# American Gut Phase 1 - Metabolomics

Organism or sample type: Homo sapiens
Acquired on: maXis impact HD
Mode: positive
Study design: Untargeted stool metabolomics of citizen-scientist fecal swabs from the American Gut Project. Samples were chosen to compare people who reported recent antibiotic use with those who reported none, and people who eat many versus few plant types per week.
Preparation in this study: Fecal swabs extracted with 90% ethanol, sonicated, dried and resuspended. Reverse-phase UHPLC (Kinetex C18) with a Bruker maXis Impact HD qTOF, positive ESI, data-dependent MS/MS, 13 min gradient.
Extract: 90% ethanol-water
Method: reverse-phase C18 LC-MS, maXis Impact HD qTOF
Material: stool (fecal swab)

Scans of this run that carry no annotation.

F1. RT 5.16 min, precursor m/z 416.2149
M/Z = 86.030; 91.055; 105.043; 111.045; 119.085; 120.088; 135.080; 136.085; 207.099; 299.181; 390.941; 391.142; 414.080; 416.215
rel. int. = 25; 23; 22; 30; 1000; 119; 158; 26; 37; 37; 26; 36; 25; 26

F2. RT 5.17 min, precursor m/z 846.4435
M/Z = 119.086; 135.082; 148.070; 281.141; 303.141; 415.213; 416.214; 425.232; 432.236; 433.246; 437.194; 533.347; 547.698; 569.311
rel. int. = 659; 643; 94; 191; 130; 1000; 274; 125; 548; 158; 526; 111; 102; 94

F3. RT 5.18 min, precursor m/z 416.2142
M/Z = 95.052; 97.032; 107.085; 117.071; 119.085; 120.089; 129.050; 133.066; 135.080; 136.078; 276.958; 281.149; 353.825; 391.151
rel. int. = 33; 18; 32; 17; 1000; 128; 31; 33; 259; 15; 15; 25; 19; 19

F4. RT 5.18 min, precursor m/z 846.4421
M/Z = 119.085; 135.080; 203.102; 251.136; 281.136; 415.210; 416.213; 432.244; 433.236; 437.188; 669.545; 791.260; 842.749; 844.435
rel. int. = 508; 516; 87; 84; 271; 1000; 303; 400; 150; 447; 118; 118; 129; 95

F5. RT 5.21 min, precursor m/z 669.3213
M/Z = 98.067; 105.072; 133.091; 204.094; 212.161; 239.086; 261.260; 290.229; 343.130; 357.149; 358.154; 415.100; 472.764; 669.329
rel. int. = 103; 99; 109; 149; 119; 122; 132; 132; 119; 1000; 265; 106; 106; 162

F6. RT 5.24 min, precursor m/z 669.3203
M/Z = 98.987; 117.090; 124.081; 173.143; 177.113; 241.066; 357.146; 358.158; 359.155; 371.215; 375.152; 441.223; 491.224; 666.435
rel. int. = 57; 73; 254; 69; 57; 59; 1000; 144; 160; 61; 81; 81; 57; 107

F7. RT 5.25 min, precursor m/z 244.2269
M/Z = 84.045; 88.043; 98.981; 124.089; 142.969; 184.184; 184.209; 202.218; 203.221; 244.229
rel. int. = 48; 85; 83; 53; 59; 101; 352; 1000; 165; 507

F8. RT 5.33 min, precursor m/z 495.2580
M/Z = 95.088; 111.118; 119.082; 175.149; 235.169; 236.197; 255.168; 295.193; 305.152; 375.207; 415.233; 443.211; 446.203; 495.261
rel. int. = 199; 163; 281; 344; 204; 190; 181; 330; 186; 158; 276; 204; 163; 1000

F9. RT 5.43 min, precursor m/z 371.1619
M/Z = 115.037; 122.105; 133.101; 141.057; 146.995; 165.061; 254.924; 286.970; 310.279; 346.208; 349.009; 349.961; 369.234; 371.165
rel. int. = 113; 84; 116; 93; 87; 77; 74; 87; 77; 90; 100; 74; 96; 1000

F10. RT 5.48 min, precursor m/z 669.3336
M/Z = 89.059; 197.099; 200.905; 274.206; 342.308; 357.147; 358.143; 359.143; 381.392; 400.330; 419.112; 529.325; 667.082; 667.314
rel. int. = 150; 72; 92; 78; 89; 1000; 95; 84; 89; 103; 128; 78; 81; 161

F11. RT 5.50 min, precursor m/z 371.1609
M/Z = 95.088; 111.041; 121.101; 153.130; 167.935; 181.121; 184.970; 207.138; 268.258; 299.141; 329.191; 353.225; 355.079; 371.164
rel. int. = 56; 88; 88; 69; 64; 80; 59; 96; 69; 74; 69; 98; 69; 1000

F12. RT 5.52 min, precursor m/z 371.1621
M/Z = 91.054; 95.084; 136.026; 149.059; 187.023; 230.932; 241.178; 251.206; 288.081; 294.158; 346.211; 346.244; 369.210; 371.163
rel. int. = 83; 86; 114; 92; 95; 89; 89; 95; 83; 86; 242; 107; 98; 1000

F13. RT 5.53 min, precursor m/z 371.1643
M/Z = 81.071; 83.084; 137.096; 161.004; 174.128; 177.085; 233.160; 253.827; 341.190; 346.232; 347.199; 358.022; 359.997; 371.163
rel. int. = 67; 51; 58; 58; 89; 104; 75; 55; 84; 67; 55; 77; 65; 1000

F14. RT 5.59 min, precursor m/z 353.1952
M/Z = 80.057; 107.080; 115.054; 135.112; 151.148; 255.057; 289.136; 293.167; 313.034; 313.184; 331.185; 344.651; 351.216; 353.196
rel. int. = 71; 99; 118; 63; 170; 74; 71; 159; 66; 137; 146; 77; 88; 1000

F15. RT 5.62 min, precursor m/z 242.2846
M/Z = 85.096; 99.117; 155.982; 180.984; 226.007; 242.286
rel. int. = 106; 103; 109; 53; 70; 1000

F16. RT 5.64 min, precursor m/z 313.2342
M/Z = 91.055; 96.053; 113.131; 135.117; 141.123; 161.134; 187.040; 199.114; 259.088; 268.094; 268.268; 289.933; 311.232; 313.234
rel. int. = 89; 68; 76; 101; 66; 53; 96; 73; 116; 78; 53; 84; 66; 1000

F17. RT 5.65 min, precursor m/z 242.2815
M/Z = 81.023; 85.101; 89.062; 123.121; 141.046; 172.956; 182.044; 189.093; 219.874; 223.172; 242.284
rel. int. = 28; 185; 46; 27; 40; 40; 47; 44; 34; 44; 1000

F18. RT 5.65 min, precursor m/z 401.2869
M/Z = 115.961; 142.087; 149.130; 163.145; 240.233; 242.929; 291.296; 308.902; 347.998; 356.999; 366.999; 369.992; 399.254; 401.289
rel. int. = 160; 114; 95; 77; 95; 104; 92; 83; 104; 89; 193; 80; 110; 1000

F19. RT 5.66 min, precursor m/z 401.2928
M/Z = 151.985; 170.108; 202.223; 247.962; 267.194; 324.287; 341.277; 346.997; 361.152; 363.184; 371.946; 382.235; 398.839; 399.239
rel. int. = 594; 811; 594; 703; 541; 649; 865; 784; 865; 676; 784; 865; 1000; 541

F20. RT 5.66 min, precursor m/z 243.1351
M/Z = 97.063; 99.116; 107.071; 112.044; 131.974; 135.078; 166.801; 212.140; 220.937; 243.134
rel. int. = 148; 205; 172; 172; 262; 131; 139; 287; 180; 1000

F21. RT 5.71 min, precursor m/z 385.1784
M/Z = 109.066; 133.103; 159.011; 191.184; 196.138; 323.172; 342.220; 383.209; 385.179
rel. int. = 61; 61; 138; 75; 81; 58; 81; 63; 1000

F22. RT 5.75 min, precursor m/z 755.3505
M/Z = 177.113; 253.196; 371.165; 385.171; 575.277; 633.321; 674.346; 693.355; 694.347; 695.332; 695.452; 696.289; 753.366; 755.350
rel. int. = 134; 100; 84; 113; 134; 84; 84; 125; 175; 218; 82; 102; 508; 1000

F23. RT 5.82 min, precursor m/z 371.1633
M/Z = 133.100; 170.114; 177.167; 189.165; 205.051; 235.171; 277.291; 307.175; 329.197; 346.215; 347.209; 355.305; 369.288; 371.165
rel. int. = 80; 80; 83; 74; 63; 80; 83; 83; 71; 91; 134; 80; 94; 1000

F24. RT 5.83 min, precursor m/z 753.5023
M/Z = 127.032; 197.133; 213.180; 253.203; 254.143; 274.015; 359.234; 371.248; 673.346; 693.346; 695.355; 699.388; 751.389; 753.496
rel. int. = 76; 85; 70; 125; 68; 66; 74; 70; 110; 106; 123; 87; 180; 1000

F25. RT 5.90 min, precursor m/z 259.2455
M/Z = 85.101; 86.059; 90.059; 143.121; 212.235; 230.248; 231.252; 235.046; 240.233; 240.288; 241.238; 248.060; 257.236; 259.247
rel. int. = 28; 22; 22; 19; 66; 1000; 50; 15; 338; 27; 95; 18; 19; 305

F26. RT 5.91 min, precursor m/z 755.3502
M/Z = 184.108; 198.133; 253.193; 344.218; 439.230; 453.264; 635.313; 693.372; 695.317; 752.404; 753.345; 753.389; 753.508; 755.343
rel. int. = 80; 72; 177; 72; 76; 72; 72; 80; 200; 72; 122; 189; 124; 1000

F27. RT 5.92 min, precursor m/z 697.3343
M/Z = 105.071; 131.075; 327.219; 366.674; 371.132; 397.252; 517.286; 574.314; 577.301; 633.297; 637.321; 694.361; 695.359; 697.342
rel. int. = 151; 126; 120; 151; 126; 154; 185; 163; 182; 219; 311; 191; 501; 1000

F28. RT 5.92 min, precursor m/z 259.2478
M/Z = 109.100; 175.962; 212.237; 213.243; 230.088; 230.130; 230.161; 230.248; 231.251; 233.068; 240.231; 241.243; 259.244
rel. int. = 21; 21; 113; 46; 25; 15; 14; 1000; 159; 16; 354; 21; 163

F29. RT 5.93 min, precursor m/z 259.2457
M/Z = 85.102; 86.060; 167.048; 211.936; 212.235; 213.240; 229.096; 230.219; 230.247; 231.254; 240.231; 241.229; 242.230; 259.249
rel. int. = 19; 17; 15; 16; 128; 16; 16; 42; 1000; 133; 215; 27; 17; 157

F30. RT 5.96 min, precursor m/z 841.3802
M/Z = 141.068; 145.099; 181.102; 196.120; 254.149; 280.216; 721.345; 722.356; 779.377; 781.378; 782.371; 836.997; 839.421; 841.388
rel. int. = 141; 147; 112; 121; 179; 159; 138; 209; 156; 521; 218; 171; 315; 1000

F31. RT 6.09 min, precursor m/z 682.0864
M/Z = 89.060; 121.062; 133.085; 144.078; 166.088; 177.110; 221.128; 243.158; 247.207; 291.235; 451.225; 525.298; 680.100; 682.093
rel. int. = 1000; 281; 791; 367; 332; 668; 321; 306; 342; 576; 449; 265; 464; 887

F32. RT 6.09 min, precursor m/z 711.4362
M/Z = 89.060; 133.085; 146.099; 177.110; 221.138; 247.205; 407.207; 451.233; 589.317; 703.453; 709.340; 709.449; 709.788; 711.432
rel. int. = 629; 504; 148; 323; 153; 228; 251; 195; 158; 143; 1000; 263; 398; 644

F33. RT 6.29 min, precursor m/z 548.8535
M/Z = 89.061; 121.064; 133.086; 155.097; 166.094; 177.110; 221.141; 231.213; 232.129; 291.230; 491.305; 495.254; 540.339; 548.854
rel. int. = 510; 209; 1000; 250; 219; 373; 274; 226; 257; 454; 257; 219; 769; 774

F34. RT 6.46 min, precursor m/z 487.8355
M/Z = 89.060; 113.128; 133.088; 165.087; 177.113; 221.138; 247.204; 254.144; 276.158; 314.178; 371.249; 395.725; 479.322; 479.811
rel. int. = 678; 266; 1000; 232; 559; 452; 260; 339; 345; 237; 266; 299; 282; 350

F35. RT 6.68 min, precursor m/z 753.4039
M/Z = 453.308; 454.297; 511.336; 513.322; 573.342; 574.336; 633.358; 692.397; 693.373; 694.375; 695.387; 751.421; 751.511; 753.408
rel. int. = 48; 52; 51; 96; 74; 62; 187; 46; 149; 52; 63; 164; 109; 1000

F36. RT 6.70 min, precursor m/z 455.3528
M/Z = 120.089; 121.101; 135.079; 149.099; 157.111; 171.067; 191.129; 203.183; 263.188; 358.282; 360.203; 402.938; 453.325; 455.358
rel. int. = 112; 104; 70; 78; 114; 68; 78; 75; 97; 95; 109; 92; 117; 1000

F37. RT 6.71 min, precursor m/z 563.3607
M/Z = 89.060; 107.072; 133.084; 134.087; 166.089; 188.107; 271.270; 540.808; 552.381; 552.874; 560.884; 561.087; 561.400; 563.359
rel. int. = 123; 62; 110; 85; 70; 93; 64; 59; 150; 102; 156; 104; 123; 1000

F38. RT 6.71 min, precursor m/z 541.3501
M/Z = 89.060; 133.085; 155.105; 177.113; 183.210; 210.118; 333.193; 419.228; 530.352; 530.878; 531.356; 538.874; 539.370; 541.350
rel. int. = 186; 174; 43; 105; 61; 39; 44; 37; 57; 59; 44; 40; 78; 1000

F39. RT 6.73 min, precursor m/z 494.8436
M/Z = 89.058; 124.079; 133.086; 155.099; 177.115; 188.103; 210.116; 239.160; 254.143; 375.255; 395.226; 435.271; 436.281; 493.264
rel. int. = 525; 226; 1000; 220; 885; 433; 449; 213; 203; 380; 403; 403; 220; 210

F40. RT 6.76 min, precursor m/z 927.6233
M/Z = 177.112; 222.147; 625.372; 626.375; 685.413; 745.437; 806.441; 865.466; 866.473; 923.664; 924.506; 924.671; 925.478; 927.626
rel. int. = 29; 25; 42; 26; 40; 32; 43; 41; 40; 100; 63; 106; 349; 1000

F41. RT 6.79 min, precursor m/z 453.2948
M/Z = 89.060; 124.085; 133.086; 166.093; 177.114; 199.129; 232.129; 254.143; 271.261; 351.204; 351.698; 377.219; 393.223; 453.294
rel. int. = 80; 20; 34; 50; 43; 25; 26; 20; 27; 58; 23; 23; 21; 1000

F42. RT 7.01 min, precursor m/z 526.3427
M/Z = 87.043; 89.059; 133.084; 155.102; 177.114; 409.221; 417.236; 464.304; 515.859; 523.339; 523.852; 524.327; 524.375; 526.341
rel. int. = 82; 208; 134; 88; 273; 86; 124; 113; 117; 138; 88; 238; 131; 1000

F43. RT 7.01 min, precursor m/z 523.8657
M/Z = 89.058; 133.083; 166.094; 177.114; 210.121; 221.137; 367.293; 403.284; 417.248; 463.304; 464.306; 515.353; 515.859; 523.862
rel. int. = 620; 373; 236; 521; 323; 255; 217; 411; 289; 350; 179; 1000; 221; 247

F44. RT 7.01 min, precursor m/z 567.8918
M/Z = 81.070; 85.099; 131.061; 134.087; 157.107; 241.252; 265.163; 308.215; 347.268; 437.234; 461.264; 559.882; 565.919; 567.896
rel. int. = 657; 514; 472; 586; 514; 472; 557; 500; 472; 514; 858; 514; 572; 1000

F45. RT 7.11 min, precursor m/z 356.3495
M/Z = 75.025; 83.083; 117.072; 128.109; 135.114; 272.253; 279.304; 310.308; 321.321; 331.302; 333.294; 338.342; 339.347; 352.007
rel. int. = 82; 91; 85; 79; 76; 85; 82; 94; 211; 275; 88; 1000; 91; 111

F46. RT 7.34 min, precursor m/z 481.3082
M/Z = 87.042; 89.059; 99.042; 117.094; 133.087; 177.112; 221.136; 283.266; 284.270; 351.201; 413.239; 470.804; 478.383; 481.308
rel. int. = 55; 124; 30; 44; 70; 86; 31; 250; 60; 34; 32; 31; 32; 1000

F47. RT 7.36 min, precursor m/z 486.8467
M/Z = 85.098; 89.058; 112.115; 133.086; 161.127; 177.114; 188.104; 210.113; 293.224; 298.170; 373.212; 475.867; 478.335; 478.831
rel. int. = 286; 762; 243; 852; 259; 423; 571; 307; 333; 270; 1000; 307; 428; 291

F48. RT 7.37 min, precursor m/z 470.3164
M/Z = 89.061; 133.086; 155.100; 164.106; 177.117; 239.241; 279.913; 283.261; 284.272; 390.722; 467.252; 467.307; 467.816; 468.313
rel. int. = 132; 239; 82; 74; 88; 70; 74; 265; 116; 65; 84; 1000; 580; 468

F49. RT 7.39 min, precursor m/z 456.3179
M/Z = 85.102; 89.059; 111.114; 133.084; 177.109; 205.157; 210.120; 232.133; 254.152; 283.233; 283.262; 288.074; 340.202; 377.207
rel. int. = 469; 441; 306; 1000; 604; 432; 793; 775; 315; 333; 595; 342; 396; 658

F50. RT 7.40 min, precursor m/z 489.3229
M/Z = 93.062; 97.064; 102.065; 111.119; 122.059; 133.088; 144.078; 188.103; 316.220; 373.207; 405.275; 478.846; 487.322; 489.325
rel. int. = 65; 61; 67; 63; 71; 111; 71; 119; 73; 92; 67; 77; 207; 1000

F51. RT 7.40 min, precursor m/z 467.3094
M/Z = 89.062; 133.088; 142.092; 155.011; 177.123; 188.104; 239.142; 333.183; 351.209; 351.697; 421.353; 456.320; 464.790; 467.306
rel. int. = 35; 141; 35; 39; 50; 35; 44; 55; 64; 63; 48; 47; 36; 1000

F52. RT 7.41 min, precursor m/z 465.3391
M/Z = 85.100; 89.059; 99.079; 155.100; 166.089; 167.057; 177.110; 202.978; 221.142; 351.204; 432.078; 446.260; 453.844; 456.320
rel. int. = 401; 1000; 342; 329; 217; 230; 296; 296; 237; 349; 250; 224; 230; 658

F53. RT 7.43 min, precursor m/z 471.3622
M/Z = 81.066; 157.122; 190.896; 257.249; 273.216; 281.249; 295.190; 300.254; 310.920; 415.001; 425.324; 469.214; 469.326; 469.389
rel. int. = 869; 737; 948; 658; 737; 816; 763; 737; 869; 948; 869; 816; 1000; 658

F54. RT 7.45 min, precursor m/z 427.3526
M/Z = 83.089; 149.097; 161.131; 165.092; 187.077; 201.123; 201.213; 240.148; 260.268; 284.291; 300.169; 374.237; 407.298; 407.363
rel. int. = 841; 500; 750; 932; 477; 1000; 568; 523; 545; 977; 750; 545; 614; 727

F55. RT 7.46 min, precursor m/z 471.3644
M/Z = 109.100; 133.085; 151.149; 192.185; 225.126; 297.252; 309.274; 310.281; 327.199; 381.317; 440.852; 469.253; 469.317; 471.369
rel. int. = 97; 70; 74; 81; 141; 64; 84; 67; 97; 60; 104; 87; 1000; 906

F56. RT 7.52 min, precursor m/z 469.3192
M/Z = 85.102; 89.060; 109.103; 177.129; 187.056; 195.128; 322.314; 349.310; 401.118; 408.676; 450.507; 466.303; 467.224; 469.317
rel. int. = 55; 41; 40; 74; 46; 55; 50; 69; 52; 65; 55; 64; 48; 1000

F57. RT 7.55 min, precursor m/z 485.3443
M/Z = 89.060; 110.106; 152.148; 175.001; 175.135; 215.124; 239.144; 254.136; 313.276; 342.769; 348.339; 396.265; 427.332; 485.343
rel. int. = 50; 54; 52; 50; 71; 67; 44; 77; 75; 77; 62; 56; 154; 1000

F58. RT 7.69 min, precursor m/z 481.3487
M/Z = 86.070; 127.116; 140.039; 171.950; 173.113; 213.147; 225.045; 239.893; 276.088; 297.263; 315.743; 333.314; 441.843; 481.355
rel. int. = 52; 49; 44; 47; 47; 51; 37; 56; 51; 40; 45; 47; 56; 1000

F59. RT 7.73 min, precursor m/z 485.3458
M/Z = 97.103; 151.123; 166.131; 199.076; 220.210; 222.030; 305.866; 373.711; 437.361; 465.969; 466.386; 483.374; 483.413; 485.351
rel. int. = 66; 63; 89; 53; 53; 46; 86; 66; 58; 56; 51; 91; 68; 1000

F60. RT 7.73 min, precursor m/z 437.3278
M/Z = 97.104; 98.983; 116.995; 125.133; 137.135; 160.911; 177.162; 241.020; 256.710; 264.184; 267.143; 360.332; 435.196; 437.329
rel. int. = 91; 1000; 188; 68; 57; 44; 57; 97; 60; 63; 65; 44; 91; 376
